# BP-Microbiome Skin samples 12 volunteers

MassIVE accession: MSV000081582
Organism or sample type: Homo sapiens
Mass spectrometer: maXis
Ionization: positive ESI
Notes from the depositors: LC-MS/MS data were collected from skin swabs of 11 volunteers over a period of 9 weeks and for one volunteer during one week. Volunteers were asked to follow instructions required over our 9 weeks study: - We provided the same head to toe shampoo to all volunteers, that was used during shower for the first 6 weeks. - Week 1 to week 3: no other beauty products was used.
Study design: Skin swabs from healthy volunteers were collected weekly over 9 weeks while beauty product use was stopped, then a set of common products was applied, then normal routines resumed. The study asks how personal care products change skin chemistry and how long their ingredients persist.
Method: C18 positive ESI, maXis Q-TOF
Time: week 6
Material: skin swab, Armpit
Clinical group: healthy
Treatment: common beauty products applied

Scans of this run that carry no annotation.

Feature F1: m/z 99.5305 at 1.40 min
98.982 | 999; 99.089 | 504

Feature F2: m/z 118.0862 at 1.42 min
118.087 | 999; 83.011 | 89

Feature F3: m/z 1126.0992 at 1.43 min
205.096 | 999; 188.069 | 849; 922.005 | 632; 189.074 | 234; 206.100 | 217; 204.061 | 192; 565.967 | 172; 659.993 | 172; 922.995 | 161; 790.091 | 150; 944.979 | 150; 350.983 | 138; 180.224 | 135; 923.070 | 135; 324.924 | 133; 77.086 | 130; 321.932 | 130; 827.909 | 124; 251.070 | 121; 431.942 | 121; 433.145 | 116; 945.045 | 116

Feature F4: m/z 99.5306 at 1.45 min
97.032 | 999; 88.024 | 882

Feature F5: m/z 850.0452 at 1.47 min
808.003 | 999; 850.044 | 628; 249.066 | 222; 190.050 | 187; 523.972 | 173; 809.006 | 168; 562.845 | 160; 614.857 | 154; 266.926 | 146; 500.147 | 141; 693.974 | 141; 319.931 | 130; 552.008 | 130; 522.113 | 125; 408.071 | 122; 648.826 | 122; 627.953 | 119; 563.948 | 114; 510.240 | 111; 679.770 | 111; 238.985 | 108; 246.920 | 108

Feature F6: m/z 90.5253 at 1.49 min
90.524 | 999; 87.447 | 535; 87.003 | 506; 88.496 | 141; 76.101 | 91

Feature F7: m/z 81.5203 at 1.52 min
79.015 | 999

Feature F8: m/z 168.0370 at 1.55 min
141.113 | 999; 151.092 | 847; 81.072 | 727; 165.040 | 586; 125.985 | 521; 146.022 | 500; 151.014 | 489; 121.082 | 478; 144.955 | 195

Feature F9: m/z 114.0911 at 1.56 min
114.091 | 999; 83.109 | 96

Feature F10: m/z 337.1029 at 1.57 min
319.156 | 999; 216.976 | 916; 225.106 | 763; 303.299 | 583; 234.943 | 541; 335.286 | 527; 281.024 | 513; 335.151 | 500; 277.092 | 416; 253.118 | 375; 255.121 | 375; 320.721 | 236

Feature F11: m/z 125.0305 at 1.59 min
84.959 | 999; 106.948 | 599; 102.973 | 464; 98.072 | 408; 125.029 | 264

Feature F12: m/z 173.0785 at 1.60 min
114.090 | 999; 84.957 | 855; 135.968 | 504; 144.008 | 455; 145.072 | 432; 132.987 | 424; 109.105 | 392; 131.928 | 392; 163.013 | 352; 156.056 | 344; 159.008 | 312; 151.942 | 264; 157.089 | 240

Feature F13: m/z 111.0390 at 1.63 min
79.020 | 999; 99.014 | 939; 87.006 | 892; 109.043 | 750; 92.047 | 405; 106.090 | 380

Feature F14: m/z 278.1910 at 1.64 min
278.195 | 999; 116.069 | 510; 219.107 | 489; 216.970 | 460; 214.925 | 446; 130.046 | 410; 194.033 | 410; 238.890 | 402; 221.124 | 395; 202.076 | 381; 149.023 | 367; 203.939 | 359; 218.954 | 316; 249.940 | 316; 239.068 | 273; 218.110 | 251; 153.086 | 244; 115.118 | 237; 179.108 | 230; 233.033 | 230; 243.059 | 230; 249.102 | 208

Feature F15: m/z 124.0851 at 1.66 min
124.086 | 999; 107.080 | 799; 94.064 | 759; 82.025 | 679; 84.959 | 360

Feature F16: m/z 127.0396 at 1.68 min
127.038 | 999; 84.962 | 614; 99.047 | 297; 81.044 | 180; 90.944 | 102

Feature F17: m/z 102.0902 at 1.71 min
102.089 | 999; 97.024 | 622; 88.039 | 614; 88.024 | 561; 91.030 | 508; 79.018 | 430; 97.075 | 158

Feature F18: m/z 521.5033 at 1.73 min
498.495 | 999; 86.994 | 557; 458.205 | 548; 477.948 | 504; 376.459 | 495; 431.988 | 486; 340.915 | 477; 494.720 | 469; 188.980 | 424; 278.942 | 424; 367.088 | 424; 395.477 | 407; 498.996 | 407; 453.955 | 380; 331.892 | 354; 283.850 | 345; 345.061 | 336; 440.019 | 336; 337.109 | 256; 370.428 | 248; 292.017 | 230; 385.843 | 230

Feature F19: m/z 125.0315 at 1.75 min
84.965 | 999; 98.064 | 880; 125.031 | 641

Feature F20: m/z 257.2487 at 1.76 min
239.152 | 999; 145.118 | 507; 198.859 | 463; 103.074 | 448; 214.931 | 448; 163.074 | 426; 133.081 | 419; 149.134 | 419; 238.914 | 389; 180.120 | 375; 239.031 | 375; 168.991 | 316; 114.932 | 301; 254.791 | 279

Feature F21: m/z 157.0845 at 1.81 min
106.992 | 999; 109.080 | 782; 139.965 | 669; 111.968 | 495; 157.085 | 469; 129.974 | 426; 116.977 | 330; 134.035 | 321; 90.976 | 287; 97.059 | 287; 125.000 | 252

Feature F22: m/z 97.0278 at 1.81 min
84.271 | 999

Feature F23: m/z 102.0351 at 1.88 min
88.023 | 999; 97.035 | 778; 79.016 | 715; 98.058 | 168

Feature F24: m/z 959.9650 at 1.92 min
959.972 | 999; 958.000 | 397; 530.042 | 212; 811.042 | 193; 663.097 | 189; 408.807 | 178; 490.907 | 174; 481.061 | 166; 832.657 | 163; 524.769 | 155; 686.952 | 148; 335.920 | 144; 469.899 | 144; 510.900 | 140; 694.161 | 136; 755.703 | 136; 580.793 | 132; 704.680 | 132; 250.903 | 125; 847.864 | 117; 897.266 | 110; 954.037 | 110

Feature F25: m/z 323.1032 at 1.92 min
277.105 | 999; 251.077 | 701; 221.047 | 524; 233.079 | 491; 207.057 | 459; 219.869 | 451; 239.080 | 443; 269.048 | 435; 172.091 | 419; 283.934 | 395; 295.120 | 379; 232.830 | 322; 309.951 | 322; 260.916 | 290; 299.920 | 266; 246.021 | 250; 304.936 | 153; 183.056 | 121

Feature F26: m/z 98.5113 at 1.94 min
98.512 | 999; 87.007 | 975; 85.333 | 294

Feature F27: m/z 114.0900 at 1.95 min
114.092 | 999; 114.052 | 428; 113.963 | 212

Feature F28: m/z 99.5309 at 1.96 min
97.024 | 999; 83.048 | 638

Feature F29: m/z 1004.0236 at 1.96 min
943.993 | 999; 945.003 | 342; 168.036 | 221; 922.038 | 218; 946.017 | 208; 314.010 | 189; 752.198 | 189; 600.333 | 176; 617.891 | 176; 83.019 | 172; 153.059 | 169; 300.957 | 169; 503.892 | 153; 509.894 | 153; 572.896 | 150; 283.147 | 143; 543.105 | 140; 949.113 | 140; 943.395 | 137; 945.136 | 137; 709.829 | 130; 442.132 | 127

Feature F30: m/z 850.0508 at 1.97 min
808.003 | 999; 850.043 | 496; 563.951 | 383; 809.008 | 360; 227.921 | 297; 544.983 | 285; 482.832 | 259; 429.950 | 240; 351.761 | 233; 705.007 | 233; 266.936 | 229; 308.130 | 210; 675.992 | 210; 319.942 | 207; 764.042 | 207; 682.245 | 203; 584.012 | 195; 678.004 | 195; 337.090 | 188; 698.919 | 188; 299.933 | 184; 539.964 | 184
